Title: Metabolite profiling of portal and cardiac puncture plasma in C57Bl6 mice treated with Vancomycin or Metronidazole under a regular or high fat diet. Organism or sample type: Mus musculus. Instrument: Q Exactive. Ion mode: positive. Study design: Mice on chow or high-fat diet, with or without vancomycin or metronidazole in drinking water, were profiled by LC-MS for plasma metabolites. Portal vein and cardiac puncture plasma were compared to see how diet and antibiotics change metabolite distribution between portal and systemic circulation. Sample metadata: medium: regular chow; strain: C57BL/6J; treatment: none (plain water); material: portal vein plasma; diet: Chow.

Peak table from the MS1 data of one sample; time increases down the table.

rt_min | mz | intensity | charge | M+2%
10.15 | 125.985 | 1.1e6 | - | -
10.15 | 75.099 | 4.4e5 | - | -
10.15 | 118.085 | 2.5e5 | - | -
10.17 | 357.210 | 2.5e5 | 1 | -
10.21 | 102.127 | 2.1e6 | - | -
10.22 | 231.169 | 2.7e5 | 1 | -
10.23 | 355.152 | 2.1e5 | 1 | -
10.26 | 125.985 | 1.1e6 | - | -
10.26 | 177.122 | 1.9e5 | 1 | -
10.27 | 118.085 | 2.4e5 | - | -
10.28 | 167.012 | 1.1e6 | - | -
10.28 | 102.127 | 2.3e6 | - | -
10.28 | 125.985 | 1.1e6 | - | -
10.32 | 188.114 | 2.1e5 | 2 | -
10.33 | 125.985 | 1.1e6 | - | -
10.35 | 79.021 | 3.0e6 | - | -
10.36 | 118.085 | 2.2e5 | - | -
10.37 | 176.146 | 3.4e5 | - | -
10.37 | 102.127 | 2.1e6 | - | -
10.38 | 167.012 | 1.1e6 | - | -
10.38 | 135.101 | 2.3e5 | - | -
10.40 | 125.985 | 1.0e6 | - | -
10.40 | 113.107 | 3.3e5 | - | -
10.40 | 139.122 | 2.5e5 | - | -
10.40 | 118.085 | 2.5e5 | - | -
10.43 | 198.123 | 6.9e5 | 1 | -
10.43 | 125.985 | 1.1e6 | - | -
10.45 | 167.012 | 1.1e6 | - | -
10.46 | 173.077 | 3.4e5 | - | -
10.46 | 132.101 | 2.2e5 | - | -
10.47 | 102.127 | 2.2e6 | - | -
10.52 | 102.127 | 2.1e6 | - | -
10.53 | 240.179 | 2.4e5 | - | -
10.53 | 125.985 | 1.0e6 | - | -
10.53 | 171.148 | 6.4e5 | - | -
10.53 | 75.099 | 5.0e5 | - | -
10.56 | 125.985 | 9.9e5 | - | -
10.57 | 104.106 | 2.7e5 | - | -
10.60 | 79.021 | 2.7e6 | - | -
10.60 | 125.985 | 1.0e6 | - | -
10.60 | 121.068 | 2.6e5 | - | -
10.61 | 280.090 | 2.3e6 | 1 | 1
10.61 | 104.106 | 3.4e5 | - | -
10.63 | 241.128 | 2.5e6 | 1 | 1
10.63 | 121.068 | 4.2e5 | - | -
10.64 | 75.099 | 4.5e5 | - | -
10.64 | 118.085 | 2.3e5 | - | -
10.65 | 176.127 | 2.6e5 | - | -
10.67 | 125.985 | 9.3e5 | - | -
10.68 | 139.122 | 2.4e5 | - | -
10.68 | 260.195 | 2.0e5 | 1 | -
10.70 | 167.012 | 9.4e5 | - | -
10.71 | 118.085 | 2.0e5 | - | -
10.71 | 102.127 | 2.2e6 | - | -
10.71 | 125.985 | 9.6e5 | - | -
10.73 | 171.185 | 5.3e5 | - | -
10.75 | 79.021 | 3.0e6 | - | -
10.78 | 79.021 | 3.0e6 | - | -
10.78 | 146.164 | 5.5e5 | - | -
10.81 | 75.099 | 4.5e5 | - | -
10.81 | 102.127 | 2.1e6 | - | -
10.81 | 135.101 | 2.3e5 | - | -
10.82 | 125.985 | 8.6e5 | - | -
10.85 | 167.012 | 9.1e5 | - | -
10.86 | 125.985 | 9.0e5 | - | -
10.89 | 143.153 | 3.0e5 | - | -
10.90 | 167.012 | 9.0e5 | - | -
10.91 | 125.985 | 9.1e5 | - | -
10.92 | 79.021 | 2.9e6 | - | -
10.92 | 102.127 | 2.1e6 | - | -
10.93 | 246.179 | 1.7e6 | 1 | -
10.94 | 123.593 | 4.1e5 | - | -
10.96 | 125.985 | 8.9e5 | - | -
10.97 | 79.021 | 2.9e6 | - | -
10.97 | 84.959 | 2.0e5 | - | -
10.98 | 79.021 | 3.0e6 | - | -
10.98 | 125.985 | 8.7e5 | - | -
10.98 | 205.153 | 4.7e5 | 1 | -
11.00 | 75.100 | 4.4e5 | - | -
11.01 | 102.127 | 2.1e6 | - | -
11.02 | 125.985 | 9.6e5 | - | -
11.02 | 167.012 | 8.6e5 | - | -
11.02 | 79.021 | 2.8e6 | - | -
11.07 | 79.021 | 2.8e6 | - | -
11.09 | 102.127 | 2.1e6 | - | -
11.09 | 242.640 | 1.5e6 | 2 | -
11.09 | 125.985 | 8.8e5 | - | -
11.09 | 75.099 | 4.8e5 | 1 | -
11.17 | 102.127 | 2.1e6 | - | -
11.18 | 79.021 | 2.8e6 | - | -
11.19 | 79.021 | 2.9e6 | - | -
11.19 | 125.985 | 8.6e5 | - | -
11.19 | 143.153 | 3.2e5 | - | -
11.20 | 184.072 | 2.9e6 | 1 | -
11.20 | 102.127 | 2.1e6 | - | -
11.20 | 135.101 | 2.2e5 | - | -
11.21 | 75.099 | 4.2e5 | - | -
11.21 | 79.021 | 3.0e6 | - | -
11.22 | 125.985 | 8.4e5 | - | -
11.25 | 129.101 | 6.9e5 | - | -
11.29 | 79.021 | 2.9e6 | - | -
11.33 | 214.646 | 3.3e5 | 2 | -
11.34 | 102.127 | 2.1e6 | - | -
11.34 | 125.985 | 9.2e5 | - | -
11.34 | 130.085 | 3.1e5 | 1 | -
11.36 | 125.985 | 8.3e5 | - | -
11.37 | 79.021 | 2.9e6 | - | -
11.37 | 135.101 | 2.3e5 | - | -
11.41 | 79.021 | 2.8e6 | - | -
11.42 | 102.127 | 2.2e6 | - | -
11.42 | 167.012 | 8.2e5 | - | -
11.42 | 139.122 | 2.4e5 | - | -
11.45 | 167.012 | 8.3e5 | - | -
11.45 | 79.021 | 2.9e6 | - | -
11.45 | 102.127 | 2.0e6 | - | -
11.47 | 75.099 | 4.1e5 | - | -
11.52 | 125.985 | 8.4e5 | - | -
11.52 | 79.021 | 2.8e6 | - | -
11.52 | 357.247 | 1.1e6 | - | -
11.55 | 102.127 | 2.1e6 | - | -
11.55 | 167.012 | 7.9e5 | - | -
11.58 | 125.985 | 8.5e5 | - | -
11.59 | 102.127 | 2.0e6 | - | -
11.62 | 79.021 | 2.5e6 | - | -
11.64 | 125.985 | 8.2e5 | - | -
11.64 | 167.012 | 7.8e5 | - | -
11.64 | 171.148 | 6.1e5 | - | -
11.65 | 102.127 | 2.2e6 | - | -
11.67 | 79.021 | 2.9e6 | - | -
11.68 | 125.985 | 7.8e5 | - | -
11.70 | 75.099 | 4.3e5 | - | -
11.71 | 102.127 | 2.0e6 | - | -
11.71 | 125.985 | 7.6e5 | - | -
11.73 | 79.021 | 2.7e6 | - | -
11.73 | 102.127 | 2.0e6 | - | -
11.73 | 167.012 | 7.5e5 | - | -
11.74 | 75.099 | 4.4e5 | 1 | -
11.74 | 125.985 | 7.8e5 | - | -
11.75 | 75.099 | 4.1e5 | - | -
11.76 | 171.148 | 5.9e5 | - | -
11.78 | 185.127 | 3.8e5 | 2 | -
11.80 | 125.985 | 8.3e5 | - | -
11.82 | 79.021 | 2.6e6 | - | -
11.88 | 79.021 | 2.4e6 | - | -
11.90 | 79.021 | 2.9e6 | - | -
11.90 | 102.127 | 2.1e6 | - | -
11.90 | 135.101 | 2.3e5 | - | -
11.92 | 146.164 | 1.5e6 | - | -
11.93 | 167.012 | 7.7e5 | - | -
11.93 | 125.985 | 9.0e5 | - | -
11.96 | 171.148 | 5.8e5 | - | -
11.96 | 171.185 | 4.9e5 | - | -
11.98 | 167.012 | 6.9e5 | - | -
12.01 | 79.021 | 2.8e6 | - | -
12.01 | 102.127 | 2.0e6 | - | -
12.01 | 167.012 | 7.5e5 | - | -
12.04 | 102.127 | 2.0e6 | - | -
12.04 | 125.985 | 8.1e5 | - | -
12.06 | 102.127 | 2.0e6 | - | -
12.06 | 167.012 | 7.1e5 | - | -
12.08 | 79.021 | 2.5e6 | - | -
12.12 | 125.985 | 7.5e5 | - | -
12.12 | 135.101 | 2.5e5 | - | -
12.13 | 79.021 | 2.7e6 | - | -
12.13 | 102.127 | 2.0e6 | - | -
12.18 | 125.985 | 8.0e5 | - | -
12.18 | 167.012 | 7.1e5 | - | -
12.19 | 171.148 | 5.9e5 | - | -
12.20 | 79.021 | 2.9e6 | - | -
12.20 | 102.127 | 1.9e6 | - | -
12.20 | 167.012 | 7.0e5 | - | -
12.23 | 75.099 | 4.4e5 | - | -
12.25 | 102.127 | 1.9e6 | - | -
12.26 | 167.012 | 6.7e5 | - | -
12.29 | 143.153 | 2.8e5 | - | -
12.29 | 79.021 | 2.7e6 | - | -
12.29 | 102.127 | 1.9e6 | - | -
12.33 | 75.099 | 3.7e5 | - | -
12.35 | 125.985 | 7.2e5 | - | -
12.36 | 79.021 | 2.7e6 | - | -
12.36 | 167.012 | 6.9e5 | - | -
12.38 | 102.127 | 1.9e6 | - | -
12.42 | 102.127 | 1.7e6 | - | -
12.45 | 125.985 | 7.8e5 | - | -
12.49 | 79.021 | 2.6e6 | - | -
12.51 | 135.101 | 2.4e5 | - | -
12.53 | 102.127 | 1.9e6 | - | -
12.53 | 75.099 | 4.2e5 | - | -
12.53 | 167.012 | 6.6e5 | - | -
12.54 | 79.021 | 2.6e6 | - | -
12.56 | 102.127 | 1.8e6 | - | -
12.56 | 167.012 | 7.0e5 | - | -
12.61 | 79.021 | 2.7e6 | - | -
12.62 | 125.985 | 7.3e5 | - | -
12.62 | 167.012 | 6.7e5 | - | -
12.65 | 79.021 | 2.5e6 | - | -
12.66 | 167.012 | 6.6e5 | - | -
12.67 | 79.021 | 2.6e6 | - | -
12.67 | 102.127 | 1.9e6 | - | -
12.67 | 167.012 | 6.7e5 | - | -
12.68 | 135.101 | 2.2e5 | - | -
12.74 | 125.985 | 7.3e5 | - | -
12.74 | 143.153 | 2.6e5 | - | -
12.74 | 75.099 | 3.8e5 | - | -
12.75 | 102.127 | 1.7e6 | - | -
12.76 | 167.012 | 7.0e5 | - | -
12.77 | 79.021 | 2.6e6 | - | -
12.77 | 102.127 | 1.8e6 | - | -
12.80 | 79.021 | 2.3e6 | - | -
12.82 | 79.021 | 2.7e6 | - | -
12.82 | 125.985 | 7.4e5 | - | -
12.84 | 102.127 | 1.8e6 | - | -
12.85 | 171.148 | 5.7e5 | - | -
12.85 | 102.127 | 1.7e6 | - | -
12.87 | 279.684 | 3.3e5 | 2 | -
12.89 | 79.021 | 2.5e6 | - | -
12.90 | 102.127 | 1.8e6 | - | -
12.94 | 102.127 | 1.8e6 | - | -
12.94 | 125.985 | 7.7e5 | - | -
12.96 | 146.164 | 1.0e6 | - | -
12.98 | 75.099 | 3.5e5 | - | -
12.98 | 135.101 | 2.3e5 | - | -
12.98 | 79.021 | 2.5e6 | - | -
13.00 | 135.101 | 2.4e5 | - | -
13.02 | 79.021 | 2.7e6 | - | -
13.02 | 102.127 | 1.8e6 | - | -
13.02 | 125.985 | 7.9e5 | - | -
13.02 | 143.153 | 2.7e5 | - | -
13.06 | 79.021 | 2.4e6 | - | -
13.08 | 102.127 | 1.7e6 | - | -
13.10 | 125.985 | 7.2e5 | - | -
13.11 | 79.021 | 2.4e6 | - | -
13.11 | 102.127 | 1.7e6 | - | -
13.11 | 167.012 | 6.1e5 | - | -
13.11 | 75.099 | 4.2e5 | - | -
13.15 | 79.021 | 2.6e6 | - | -
13.15 | 102.127 | 1.8e6 | - | -
13.15 | 167.012 | 6.5e5 | - | -
13.18 | 167.012 | 6.3e5 | - | -
13.21 | 167.012 | 6.6e5 | - | -
13.21 | 102.127 | 1.8e6 | - | -
13.21 | 125.985 | 7.1e5 | - | -
13.30 | 146.164 | 8.1e5 | - | -
13.30 | 79.021 | 2.3e6 | - | -
13.31 | 151.625 | 4.9e5 | 2 | -
13.34 | 102.127 | 1.8e6 | - | -
13.34 | 167.012 | 6.4e5 | - | -
13.40 | 167.012 | 6.2e5 | - | -
13.42 | 102.127 | 1.8e6 | - | -
13.47 | 171.148 | 5.4e5 | - | -
13.49 | 102.127 | 1.8e6 | - | -
13.52 | 102.127 | 1.7e6 | - | -
13.52 | 79.021 | 2.4e6 | - | -
13.53 | 167.012 | 6.3e5 | - | -
13.54 | 171.148 | 5.5e5 | - | -
13.59 | 79.021 | 2.2e6 | - | -
13.62 | 132.101 | 1.9e5 | - | -
13.62 | 125.985 | 7.1e5 | - | -
13.62 | 167.012 | 6.1e5 | - | -
13.63 | 143.153 | 2.7e5 | - | -
13.66 | 196.153 | 2.2e5 | - | -
13.72 | 79.021 | 2.3e6 | - | -
13.72 | 102.127 | 1.8e6 | - | -
13.77 | 125.985 | 6.9e5 | - | -
13.77 | 102.127 | 1.8e6 | - | -
13.79 | 79.021 | 2.3e6 | - | -
13.80 | 125.985 | 7.0e5 | - | -
13.81 | 129.101 | 2.8e5 | - | -
13.82 | 102.127 | 1.7e6 | - | -
13.83 | 75.100 | 3.6e5 | - | -
13.85 | 129.101 | 3.2e5 | 1 | -
13.86 | 102.127 | 1.7e6 | - | -
13.88 | 102.127 | 1.7e6 | - | -
13.89 | 135.101 | 2.1e5 | 1 | -
13.92 | 79.021 | 2.4e6 | - | -
13.92 | 171.148 | 5.5e5 | - | -
13.95 | 75.099 | 3.7e5 | - | -
13.96 | 167.012 | 6.1e5 | - | -
13.96 | 75.099 | 4.2e5 | - | -
13.99 | 171.185 | 4.6e5 | - | -
14.01 | 171.148 | 5.5e5 | - | -
14.01 | 126.054 | 2.4e5 | - | -
14.02 | 135.101 | 2.3e5 | - | -
14.03 | 79.021 | 2.2e6 | - | -
14.08 | 167.012 | 5.7e5 | - | -
14.08 | 171.148 | 4.9e5 | - | -
14.09 | 102.127 | 1.7e6 | - | -
14.11 | 102.127 | 1.7e6 | - | -
14.11 | 167.012 | 6.1e5 | - | -
14.13 | 79.021 | 2.2e6 | - | -
14.16 | 171.148 | 5.5e5 | - | -
14.17 | 102.127 | 1.8e6 | - | -
14.19 | 125.985 | 7.0e5 | - | -
14.22 | 125.985 | 7.3e5 | - | -
14.24 | 171.148 | 5.4e5 | - | -
14.27 | 79.021 | 1.9e6 | - | -
14.29 | 125.985 | 7.0e5 | - | -
14.30 | 75.099 | 3.9e5 | - | -
14.30 | 102.127 | 1.8e6 | - | -
14.33 | 102.127 | 1.8e6 | - | -
14.33 | 167.012 | 6.9e5 | - | -
14.33 | 125.985 | 6.7e5 | - | -
14.40 | 102.127 | 1.7e6 | - | -
14.43 | 125.985 | 7.1e5 | - | -
14.47 | 79.021 | 2.0e6 | - | -
14.51 | 79.021 | 2.1e6 | - | -
14.52 | 171.148 | 5.6e5 | - | -
14.58 | 79.021 | 1.9e6 | - | -
14.61 | 79.021 | 2.1e6 | - | -
14.61 | 167.012 | 6.9e5 | - | -
14.63 | 100.075 | 2.0e5 | - | -
14.64 | 132.101 | 2.0e5 | - | -
14.69 | 167.012 | 6.4e5 | - | -
14.69 | 143.153 | 2.6e5 | - | -
14.73 | 125.985 | 6.9e5 | - | -
14.76 | 167.012 | 6.8e5 | - | -
14.78 | 171.148 | 5.6e5 | - | -
14.81 | 167.012 | 6.1e5 | - | -
14.82 | 75.099 | 3.9e5 | - | -
14.84 | 79.021 | 2.0e6 | - | -
14.91 | 75.099 | 4.1e5 | - | -
14.92 | 79.021 | 2.0e6 | - | -
14.94 | 171.148 | 5.1e5 | - | -
14.98 | 167.012 | 6.4e5 | - | -
14.99 | 102.127 | 1.8e6 | - | -
15.00 | 171.148 | 5.4e5 | - | -
15.04 | 79.021 | 2.0e6 | - | -
15.08 | 102.127 | 1.7e6 | - | -
15.10 | 167.012 | 6.3e5 | - | -
15.10 | 102.127 | 1.7e6 | - | -
15.10 | 171.148 | 5.2e5 | - | -
15.11 | 79.021 | 1.9e6 | - | -
15.13 | 102.127 | 1.7e6 | - | -
15.18 | 167.012 | 6.7e5 | - | -
15.22 | 102.127 | 1.7e6 | - | -
15.22 | 206.151 | 5.8e5 | 2 | -
15.27 | 125.985 | 7.6e5 | - | -
15.30 | 79.021 | 2.0e6 | - | -
15.30 | 167.012 | 6.7e5 | - | -
15.35 | 167.012 | 5.9e5 | - | -
15.35 | 75.099 | 4.1e5 | - | -
15.36 | 79.021 | 1.9e6 | - | -
15.40 | 102.127 | 1.8e6 | - | -
15.40 | 167.012 | 6.3e5 | - | -
15.40 | 171.148 | 4.9e5 | - | -
15.42 | 75.099 | 4.4e5 | - | -
15.45 | 79.021 | 1.9e6 | - | -
15.50 | 102.127 | 1.8e6 | 1 | -
15.51 | 125.985 | 6.9e5 | - | -
15.51 | 167.012 | 6.4e5 | - | -
15.54 | 102.127 | 1.8e6 | - | -
15.56 | 79.021 | 1.8e6 | - | -
15.57 | 167.012 | 6.0e5 | - | -
15.61 | 79.021 | 1.8e6 | - | -
15.61 | 102.127 | 1.7e6 | - | -
15.66 | 75.100 | 3.2e5 | - | -
15.68 | 171.148 | 5.3e5 | - | -
15.69 | 125.985 | 6.9e5 | - | -
15.75 | 171.185 | 4.5e5 | - | -
15.75 | 125.985 | 6.6e5 | - | -
15.79 | 79.021 | 1.8e6 | - | -
15.87 | 102.127 | 1.8e6 | - | -
15.87 | 125.985 | 7.1e5 | - | -
15.87 | 167.012 | 6.4e5 | - | -
15.87 | 171.148 | 5.3e5 | - | -
15.90 | 102.127 | 1.6e6 | - | -
15.92 | 79.021 | 1.7e6 | - | -
15.97 | 79.021 | 1.7e6 | - | -
15.99 | 259.145 | 2.0e5 | - | -
